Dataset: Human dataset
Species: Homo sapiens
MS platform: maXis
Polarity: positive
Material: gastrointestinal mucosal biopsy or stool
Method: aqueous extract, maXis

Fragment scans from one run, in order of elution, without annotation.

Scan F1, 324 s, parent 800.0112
m/z;интенсивность
136.0815;100
133.0916;92
120.0859;80
166.0946;74
177.1197;66
144.0825;48
129.1077;40
188.1112;26
104.0579;24
110.0760;23

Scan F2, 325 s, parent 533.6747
m/z;интенсивность
133.0917;100
177.1197;57
102.0717;34
124.0857;30
155.1058;19
144.0825;18
146.1000;18
166.0966;13
221.1478;11
188.1107;6

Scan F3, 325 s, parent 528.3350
m/z;интенсивность
133.0917;100
177.1195;59
102.0715;42
124.0860;31
144.0826;18
146.1004;12
481.2837;12
221.1481;11
393.2269;10
166.0960;9

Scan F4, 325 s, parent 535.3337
m/z;интенсивность
133.0882;100
102.0691;41
177.1151;33
124.0825;31
146.0958;14
155.1013;10
134.0914;6
111.0744;5
221.1425;4
117.0924;4

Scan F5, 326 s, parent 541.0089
m/z;интенсивность
133.0880;100
177.1151;43
102.0690;33
124.0825;22
144.0787;13
146.0959;12
155.1014;9
221.1422;8
134.0916;7
168.1092;6

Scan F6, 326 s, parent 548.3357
m/z;интенсивность
133.0879;100
177.1146;64
144.0790;48
166.0923;34
102.0689;23
221.1418;21
188.1059;16
124.0825;15
146.0960;10
155.1013;10

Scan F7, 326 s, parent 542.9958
m/z;интенсивность
133.0883;100
177.1149;59
102.0691;39
124.0822;28
144.0790;22
146.0960;17
221.1419;15
166.0923;13
155.1011;12
525.2963;10

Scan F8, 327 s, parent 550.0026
m/z;интенсивность
133.0876;100
177.1142;48
102.0686;41
124.0818;29
155.1004;20
146.0953;18
144.0783;8
221.1413;7
134.0906;7
166.0917;6

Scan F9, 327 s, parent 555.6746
m/z;интенсивность
133.0875;100
177.1144;55
102.0686;36
124.0820;28
144.0785;21
146.0949;18
155.1004;14
221.1407;14
166.0920;10
437.2408;7

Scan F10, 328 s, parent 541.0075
m/z;интенсивность
133.0875;100
177.1134;79
124.0826;25
146.0956;22
102.0691;20
144.0775;16
221.1424;15
155.1021;13
168.1067;12
393.2150;11

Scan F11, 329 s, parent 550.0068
m/z;интенсивность
133.0874;100
102.0685;54
177.1140;38
124.0817;27
146.0948;20
155.1003;15
134.0904;7
111.0744;6
221.1409;6
131.0709;6

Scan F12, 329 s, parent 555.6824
m/z;интенсивность
133.0873;100
177.1136;58
102.0683;37
124.0819;26
146.0954;22
144.0784;18
221.1399;12
166.0909;10
155.1013;8
168.1081;8

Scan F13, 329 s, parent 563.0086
m/z;интенсивность
133.0874;100
177.1139;40
102.0687;38
124.0817;28
146.0951;18
155.1004;13
221.1398;8
144.0779;8
178.1176;5
134.0902;5

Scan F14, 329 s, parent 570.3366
m/z;интенсивность
133.0874;100
177.1141;68
102.0683;31
124.0819;29
144.0779;26
146.0950;22
221.1410;14
166.0910;14
155.1006;13
168.1082;8

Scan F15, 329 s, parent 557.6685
m/z;интенсивность
133.0869;100
177.1141;57
102.0689;40
124.0817;23
221.1419;21
146.0937;17
144.0772;13
166.0904;12
175.0970;12
393.2107;10

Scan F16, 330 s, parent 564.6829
m/z;интенсивность
133.0873;100
102.0685;46
177.1138;32
124.0815;31
146.0955;17
155.1004;13
131.0717;5
111.0735;5
134.0905;4
168.1084;4

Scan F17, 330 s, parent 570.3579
m/z;интенсивность
133.0871;100
177.1138;62
102.0682;39
124.0818;27
146.0951;19
144.0779;18
221.1410;13
155.1000;10
166.0912;9
393.2128;7

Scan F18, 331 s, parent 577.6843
m/z;интенсивность
133.0874;100
177.1138;68
144.0779;32
166.0913;30
102.0686;30
124.0816;23
146.0952;17
155.1002;17
221.1403;16
188.1046;14

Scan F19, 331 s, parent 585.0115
m/z;интенсивность
133.0872;100
177.1139;81
144.0777;41
166.0912;30
102.0684;27
124.0817;26
146.0949;23
221.1406;21
155.0996;16
188.1042;16

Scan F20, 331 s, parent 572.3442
m/z;интенсивность
133.0872;100
177.1140;60
102.0678;44
124.0813;32
146.0946;24
144.0783;17
221.1404;15
155.0996;13
166.0905;13
525.2954;6

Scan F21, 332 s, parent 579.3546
m/z;интенсивность
133.0868;100
102.0680;45
177.1128;38
124.0807;26
146.0941;22
155.0991;17
134.0896;7
221.1387;5
111.0732;5
175.0979;4

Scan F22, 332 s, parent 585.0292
m/z;интенсивность
133.0863;100
177.1129;56
102.0678;30
124.0810;29
144.0770;19
146.0939;17
155.0994;15
221.1391;13
166.0899;10
168.1075;7

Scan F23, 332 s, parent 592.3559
m/z;интенсивность
133.0863;100
177.1128;75
144.0771;53
166.0901;28
221.1398;24
124.0806;22
102.0677;21
188.1033;18
155.0986;12
146.0940;11

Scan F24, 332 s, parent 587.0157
m/z;интенсивность
133.0864;100
177.1128;57
102.0679;34
124.0808;31
144.0766;21
146.0939;21
221.1389;16
155.0990;16
166.0913;12
437.2381;7

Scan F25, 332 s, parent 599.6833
m/z;интенсивность
133.0864;100
177.1128;84
144.0770;58
166.0903;51
124.0809;25
102.0672;22
221.1391;22
146.0941;21
188.1035;20
155.0982;19

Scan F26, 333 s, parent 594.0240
m/z;интенсивность
133.0856;100
102.0671;43
177.1116;43
124.0800;33
146.0927;19
155.0981;15
144.0762;6
221.1378;6
168.1056;5
134.0887;5

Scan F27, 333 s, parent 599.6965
m/z;интенсивность
133.0855;100
177.1113;58
102.0670;33
124.0797;27
144.0760;20
146.0934;20
221.1369;13
155.0979;12
166.0891;11
168.1060;8

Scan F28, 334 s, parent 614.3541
m/z;интенсивность
133.0854;100
144.0761;83
177.1112;79
166.0895;59
188.1026;37
210.1152;26
221.1374;24
232.1276;14
124.0796;11
102.0662;10

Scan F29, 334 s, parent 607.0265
m/z;интенсивность
133.0856;100
177.1114;82
144.0761;56
166.0889;37
124.0796;22
221.1376;21
188.1023;21
102.0669;18
210.1150;15
155.0990;14

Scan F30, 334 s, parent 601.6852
m/z;интенсивность
133.0854;100
177.1114;55
102.0668;31
124.0801;28
144.0757;25
146.0929;22
155.0985;17
221.1375;14
166.0889;13
134.0890;7

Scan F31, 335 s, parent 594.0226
m/z;интенсивность
133.0846;100
102.0661;55
177.1104;46
124.0791;42
146.0916;22
155.0968;18
134.0888;10
168.1054;6
221.1369;6
175.0942;6

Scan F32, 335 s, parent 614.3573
m/z;интенсивность
133.0846;100
177.1104;74
144.0753;31
102.0665;27
124.0794;23
146.0927;20
166.0886;19
221.1366;17
155.0979;16
168.1049;9

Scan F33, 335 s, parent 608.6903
m/z;интенсивность
133.0849;100
177.1103;46
102.0667;37
124.0793;34
146.0924;21
155.0970;20
221.1360;6
131.0693;5
175.0938;5
111.0714;5

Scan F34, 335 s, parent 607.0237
m/z;интенсивность
133.0848;100
177.1109;52
102.0666;49
124.0796;37
146.0921;25
155.0974;18
221.1355;10
175.0947;6
168.1050;6
131.0692;6

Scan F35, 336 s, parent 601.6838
m/z;интенсивность
133.0842;100
177.1099;83
102.0661;48
221.1367;42
144.0758;41
155.0981;40
124.0798;33
159.1043;19
175.0960;17
166.0891;16

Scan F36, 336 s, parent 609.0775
m/z;интенсивность
133.0946;100
102.0738;59
177.1235;38
124.0888;33
146.1030;26
155.1091;16
111.0810;7
221.1521;6
134.0983;6
168.1171;6

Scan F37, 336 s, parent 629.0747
m/z;интенсивность
133.0944;100
177.1237;66
144.0862;32
155.1087;26
102.0742;25
166.1005;24
221.1530;18
124.0886;17
188.1149;15
146.1027;13

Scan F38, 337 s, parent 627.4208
m/z;интенсивность
133.0947;100
177.1240;64
144.0858;30
102.0739;29
124.0884;24
166.1004;22
155.1088;21
146.1031;19
221.1517;16
188.1163;8

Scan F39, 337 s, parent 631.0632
m/z;интенсивность
133.0945;100
177.1235;77
144.0860;33
102.0738;30
166.1006;24
124.0885;24
146.1028;22
221.1523;19
155.1089;16
631.0613;13

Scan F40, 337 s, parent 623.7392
m/z;интенсивность
622.0706;100
133.0945;31
102.0739;12
540.0416;12
124.0886;11
177.1235;11
146.1030;6
155.1085;5
478.0202;4
558.0527;3

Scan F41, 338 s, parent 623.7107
m/z;интенсивность
622.0278;100
133.0854;15
540.0046;11
102.0668;7
177.1111;6
477.9867;5
124.0799;5
558.0147;4
146.0923;3
393.9686;3

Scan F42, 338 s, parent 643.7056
m/z;интенсивность
133.0851;100
177.1111;86
144.0761;62
166.0889;40
102.0669;24
124.0796;22
188.1016;22
221.1368;22
146.0928;19
155.0965;16

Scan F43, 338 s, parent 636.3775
m/z;интенсивность
133.0852;100
177.1113;53
102.0670;38
124.0795;32
146.0925;25
155.0978;24
144.0758;13
221.1375;9
175.0961;8
131.0695;7

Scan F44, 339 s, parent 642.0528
m/z;интенсивность
133.0852;100
177.1113;68
102.0668;38
124.0805;25
146.0925;23
144.0755;20
155.0978;19
221.1378;17
166.0885;14
168.1055;10

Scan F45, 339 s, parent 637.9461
m/z;интенсивность
133.0634;100
102.0497;53
177.0822;50
124.0595;48
146.0690;24
155.0719;22
134.0658;11
221.0993;10
199.0920;8
115.0568;6

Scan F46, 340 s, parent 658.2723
m/z;интенсивность
133.0637;100
144.0523;100
177.0825;91
166.0615;64
188.0712;42
221.1012;41
124.0593;36
210.0795;30
102.0499;18
232.0902;18

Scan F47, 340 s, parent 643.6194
m/z;интенсивность
133.0633;100
177.0819;66
144.0519;38
124.0600;33
102.0503;28
146.0690;26
221.1006;17
155.0729;15
437.1588;11
166.0614;10

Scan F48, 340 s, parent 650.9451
m/z;интенсивность
133.0636;100
177.0824;54
102.0500;31
124.0593;31
155.0729;26
146.0694;21
144.0523;15
221.1028;12
166.0621;11
134.0669;9

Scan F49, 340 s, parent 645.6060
m/z;интенсивность
133.0633;100
177.0824;87
124.0596;36
144.0523;34
102.0499;34
155.0728;29
146.0683;26
221.1006;19
166.0620;18
178.0834;17

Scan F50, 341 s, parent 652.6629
m/z;интенсивность
133.0721;100
102.0572;46
124.0680;42
177.0943;42
146.0788;21
155.0835;18
134.0742;8
111.0613;8
221.1145;7
144.0612;7

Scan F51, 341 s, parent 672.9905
m/z;интенсивность
133.0724;100
177.0943;82
144.0621;66
166.0734;63
188.0839;37
210.0954;27
221.1148;26
232.1053;20
102.0565;15
254.1141;15

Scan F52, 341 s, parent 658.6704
m/z;интенсивность
133.0724;100
177.0942;60
144.0621;31
221.1154;23
102.0577;22
124.0678;20
146.0788;20
155.0832;16
188.0835;13
166.0741;13

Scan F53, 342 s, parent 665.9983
m/z;интенсивность
133.0722;100
177.0941;56
102.0573;34
144.0621;22
124.0676;22
146.0793;20
221.1152;18
155.0835;17
166.0723;16
621.9681;13

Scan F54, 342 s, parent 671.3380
m/z;интенсивность
133.0726;100
177.0943;71
102.0565;47
144.0623;31
146.0775;29
124.0679;27
166.0719;21
155.0832;21
221.1161;18
188.0821;16

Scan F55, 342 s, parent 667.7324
m/z;интенсивность
133.0844;100
177.1100;44
124.0788;40
102.0667;39
155.0976;23
622.0251;19
146.0920;16
221.1369;9
117.0899;9
111.0710;8

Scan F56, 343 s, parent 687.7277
m/z;интенсивность
133.0847;100
177.1104;96
144.0751;55
166.0888;46
124.0789;37
188.1016;35
221.1361;34
146.0931;22
102.0655;19
210.1121;16

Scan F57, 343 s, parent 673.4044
m/z;интенсивность
133.0845;100
177.1097;52
124.0777;35
144.0752;35
102.0658;26
146.0922;21
155.0945;21
188.1030;19
221.1343;19
166.0887;12

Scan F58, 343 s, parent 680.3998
m/z;интенсивность
133.0851;100
177.1094;70
102.0664;49
146.0925;37
124.0792;31
221.1356;25
155.0970;22
144.0765;17
166.0875;17
188.1006;16

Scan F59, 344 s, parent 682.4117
m/z;интенсивность
133.0851;100
177.1115;43
102.0667;34
124.0803;23
155.0979;16
146.0927;14
144.0756;9
221.1368;8
168.1043;8
166.0905;7

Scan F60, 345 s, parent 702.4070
m/z;интенсивность
133.0854;100
177.1109;58
166.0887;38
144.0766;33
146.0919;27
102.0667;24
155.0984;21
124.0802;20
221.1369;20
188.1024;18
